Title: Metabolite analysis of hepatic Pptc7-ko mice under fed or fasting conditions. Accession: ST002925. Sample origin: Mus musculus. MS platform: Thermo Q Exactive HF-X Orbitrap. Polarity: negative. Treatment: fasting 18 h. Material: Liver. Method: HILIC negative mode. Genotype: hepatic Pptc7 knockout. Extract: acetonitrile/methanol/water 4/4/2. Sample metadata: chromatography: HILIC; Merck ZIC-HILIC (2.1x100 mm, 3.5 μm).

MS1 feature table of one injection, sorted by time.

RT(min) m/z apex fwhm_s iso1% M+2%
10.50 280.049 2.3e6 4 - -
10.50 263.070 9.7e5 4 - -
10.50 165.019 8.9e5 4 - -
10.50 196.902 6.4e5 4 - -
10.52 188.226 1.6e6 6 - -
10.52 391.136 9.3e5 2 - -
10.52 439.999 8.1e5 3 - -
10.53 399.101 2.0e6 4 - -
10.53 251.052 1.7e6 5 - -
10.53 187.920 1.2e6 2 - -
10.53 108.011 1.1e6 2 - -
10.53 285.987 1.0e6 4 - -
10.53 270.059 9.5e5 4 - -
10.53 188.193 8.2e5 5 - -
10.53 362.021 7.5e5 5 - -
10.53 98.060 6.4e5 6 - -
10.53 344.010 6.1e5 5 - -
10.54 266.033 3.1e6 4 - -
10.54 302.099 7.0e5 4 - -
10.54 216.944 6.4e5 4 - -
10.55 189.053 3.8e6 5 - -
10.55 272.017 1.4e6 4 - -
10.56 377.120 4.6e6 4 19 -
10.56 227.023 4.0e6 4 9 -
10.56 210.038 3.8e6 4 - -
10.56 414.546 2.8e6 3 31 -
10.56 126.055 2.5e6 5 - -
10.56 168.980 2.0e6 6 - -
10.56 382.100 1.2e6 5 20 -
10.56 231.062 9.7e5 4 - -
10.56 432.576 9.1e5 3 - -
10.56 273.034 8.3e5 5 - -
10.56 188.690 8.1e5 3 - -
10.56 187.424 8.0e5 4 - -
10.56 830.099 7.9e5 3 - -
10.56 208.028 6.1e5 4 - -
10.57 249.055 2.6e6 5 - -
10.57 808.119 2.5e6 3 35 12
10.57 518.099 1.6e6 3 49 -
10.57 417.145 1.2e6 3 - -
10.57 188.824 8.7e5 5 - -
10.57 171.077 7.6e5 4 - -
10.58 433.538 1.1e6 5 40 -
10.59 231.098 1.7e6 5 - -
10.59 331.084 1.3e6 2 - -
10.59 150.033 1.3e6 5 - -
10.59 260.971 1.2e6 5 - -
10.59 91.029 1.2e6 2 - -
10.59 99.044 8.7e5 8 - -
10.59 224.041 8.1e5 3 - -
10.60 99.008 4.4e6 4 - -
10.60 143.034 3.2e6 4 - -
10.60 103.039 2.4e6 24 - -
10.60 337.101 2.2e6 3 - -
10.60 265.019 1.7e6 5 - -
10.60 242.051 1.4e6 3 - -
10.60 169.007 1.2e6 5 - -
10.60 291.077 1.1e6 5 - -
10.60 457.169 1.1e6 4 - -
10.60 365.054 7.6e5 2 - -
10.60 436.933 7.1e5 4 - -
10.60 349.095 7.1e5 2 - -
10.61 310.102 4.5e6 5 14 -
10.61 190.015 2.3e6 5 - -
10.61 115.039 1.9e6 8 - -
10.61 87.008 1.8e6 6 - -
10.61 204.000 1.5e6 4 - -
10.61 517.208 1.0e6 4 22 -
10.61 215.032 1.0e6 3 - -
10.61 192.051 9.0e5 6 - -
10.61 109.011 8.1e5 4 - -
10.61 358.956 8.0e5 5 - -
10.61 221.012 7.7e5 4 - -
10.61 222.061 6.1e5 4 - -
10.62 281.977 4.2e6 5 - -
10.62 580.046 1.8e6 4 17 -
10.62 244.130 1.5e6 4 - -
10.62 119.975 1.5e6 5 - -
10.62 113.023 1.3e6 6 - -
10.62 321.049 7.0e5 3 - -
10.62 359.955 6.6e5 4 - -
10.63 560.081 5.0e6 4 19 6
10.63 270.109 4.4e6 5 13 -
10.63 287.803 1.8e6 5 - -
10.63 226.119 1.5e6 5 - -
10.63 91.029 1.3e6 8 - -
10.63 348.087 1.2e6 4 - -
10.63 288.442 9.7e5 3 - -
10.63 207.937 9.4e5 4 - -
10.63 137.986 9.2e5 5 - -
10.63 577.247 8.8e5 4 19 -
10.63 305.044 8.2e5 8 - -
10.63 159.077 7.1e5 5 - -
10.63 288.432 6.5e5 3 - -
10.63 153.981 6.1e5 4 - -
10.64 207.014 5.2e6 4 7 -
10.64 85.028 4.5e6 2 6 -
10.64 103.039 4.4e6 4 - -
10.64 481.050 2.2e6 3 19 -
10.64 75.008 2.0e6 3 - -
10.64 116.034 1.8e6 2 - -
10.64 392.565 1.2e6 3 - -
10.64 232.082 7.6e5 4 - -
10.64 636.042 7.3e5 3 - -
10.64 165.040 7.0e5 6 - -
10.64 283.974 6.4e5 4 - -
10.64 88.987 5.9e5 4 - -
10.64 251.003 4.1e6 3 - -
10.64 388.045 2.9e6 3 20 -
10.64 166.017 2.1e6 6 - -
10.64 257.033 1.8e6 3 - -
10.64 195.905 1.8e6 4 - -
10.64 202.977 1.4e6 3 - -
10.64 191.019 1.3e6 8 - -
10.64 111.008 1.2e6 4 - -
10.64 328.981 1.2e6 3 - -
10.64 152.001 8.9e5 6 - -
10.64 114.935 8.5e5 3 - -
10.64 192.911 8.4e5 3 - -
10.64 196.902 7.4e5 3 - -
10.64 76.969 7.0e5 7 - -
10.64 425.568 6.4e5 3 - -
10.64 246.955 6.0e5 4 - -
10.64 175.060 6.0e5 5 - -
10.65 628.056 5.9e6 4 22 5
10.65 389.516 3.9e6 3 32 -
10.65 563.068 1.5e6 3 - -
10.65 350.527 1.5e6 4 - -
10.65 310.901 1.4e6 3 23 -
10.65 292.891 1.3e6 4 - -
10.65 250.007 9.4e5 3 - -
10.65 762.028 8.5e5 2 - -
10.65 111.019 8.3e5 5 - -
10.66 205.071 4.2e6 4 12 -
10.66 406.001 3.9e6 3 16 -
10.66 138.970 2.9e6 6 - -
10.66 177.040 2.3e6 5 - -
10.66 116.034 2.2e6 6 - -
10.66 378.086 2.1e6 3 - -
10.66 216.051 1.2e6 4 - -
10.66 595.203 1.0e6 3 - -
10.66 935.140 8.7e5 2 - -
10.66 494.047 8.7e5 3 - -
10.66 245.077 8.2e5 4 - -
10.66 557.080 7.0e5 6 - -
10.66 436.138 6.3e5 3 - -
10.67 163.024 2.3e6 5 - -
10.67 190.035 1.1e6 4 - -
10.67 101.060 9.6e5 6 - -
10.68 136.990 3.6e6 6 - -
10.68 262.093 2.5e6 4 13 -
10.68 305.796 1.3e6 5 - -
10.68 357.104 1.2e6 8 - -
10.68 289.105 1.0e6 3 - -
10.68 468.129 7.4e5 6 - -
10.68 172.024 6.6e5 5 - -
10.69 286.093 1.2e6 3 - -
10.69 306.362 9.1e5 5 - -
10.69 307.672 7.8e5 4 - -
10.69 179.045 6.5e5 5 - -
10.70 254.078 5.8e6 4 13 -
10.70 412.533 3.9e6 4 - -
10.70 210.088 3.2e6 4 - -
10.70 228.099 3.1e6 5 12 -
10.70 143.045 3.1e6 4 - -
10.70 366.043 2.6e6 5 - -
10.70 87.044 2.5e6 2 - -
10.70 635.142 2.5e6 5 - -
10.70 160.006 2.1e6 4 - -
10.70 237.036 1.9e6 4 - -
10.70 306.431 1.7e6 4 - -
10.70 197.056 8.6e5 5 - -
10.70 242.078 8.6e5 4 - -
10.70 410.050 8.4e5 6 - -
10.70 273.966 7.3e5 4 - -
10.70 349.089 6.9e5 3 - -
10.70 462.031 6.1e5 7 - -
10.71 307.395 2.2e6 5 - -
10.71 304.766 2.1e6 5 - -
10.71 177.033 1.3e6 5 - -
10.71 260.088 1.3e6 5 - -
10.71 219.070 1.3e6 4 - -
10.71 291.132 9.3e5 3 - -
10.71 241.049 8.7e5 5 - -
10.72 146.058 2.7e6 5 - -
10.72 101.071 2.1e6 5 - -
10.72 144.633 9.0e5 3 - -
10.72 145.490 8.7e5 3 - -
10.73 227.064 2.9e6 6 - -
10.73 413.035 1.5e6 4 61 -
10.73 344.032 1.4e6 6 - -
10.73 313.113 1.1e6 4 - -
10.73 808.064 1.1e6 4 - -
10.73 84.044 9.7e5 4 - -
10.73 788.090 8.2e5 4 - -
10.73 636.145 8.0e5 5 - -
10.73 200.056 8.0e5 4 - -
10.73 281.063 7.5e5 4 - -
10.73 421.539 6.7e5 4 - -
10.73 156.066 6.6e5 4 - -
